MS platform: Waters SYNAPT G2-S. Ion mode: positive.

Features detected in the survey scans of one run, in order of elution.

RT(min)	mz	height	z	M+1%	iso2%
3.14	113.935	1.7e2	-	-	-
3.16	168.948	1.9e2	-	-	-
3.16	201.877	1.7e2	-	-	-
3.16	199.172	1.5e2	-	-	-
3.16	177.949	1.1e2	-	-	-
3.16	112.045	1.0e2	-	-	-
3.16	280.855	1.8e2	-	-	-
3.16	161.088	1.4e2	-	-	-
3.16	187.117	1.2e2	-	-	-
3.17	156.034	2.5e2	-	-	-
3.17	124.951	1.6e2	-	-	-
3.17	187.915	1.4e2	-	-	-
3.19	99.964	3.4e2	-	-	-
3.19	219.926	2.6e2	-	-	-
3.19	109.965	2.1e2	-	-	-
3.19	202.884	1.3e2	-	-	-
3.19	207.977	1.2e2	-	-	-
3.19	134.936	4.2e2	-	-	-
3.19	78.981	2.2e2	-	-	-
3.19	142.955	2.1e2	-	-	-
3.19	178.901	1.3e2	-	-	-
3.19	318.774	9.2e1	-	-	-
3.19	226.916	7.9e1	-	-	-
3.20	246.851	4.4e2	-	-	-
3.20	166.950	2.1e2	-	-	-
3.20	118.081	1.6e2	-	-	-
3.20	92.962	1.1e2	-	-	-
3.22	100.952	3.9e2	-	-	-
3.22	176.975	2.5e2	-	-	-
3.22	131.923	2.5e2	-	-	-
3.22	114.979	1.6e2	-	-	-
3.22	295.823	1.6e2	-	-	-
3.22	132.988	1.0e2	-	-	-
3.23	181.977	2.5e2	-	-	-
3.23	186.891	1.8e2	-	-	-
3.24	111.964	2.8e2	-	-	-
3.24	114.961	2.3e2	-	-	-
3.24	98.980	1.0e2	-	-	-
3.24	191.909	1.0e2	-	-	-
3.24	218.928	8.5e1	-	-	-
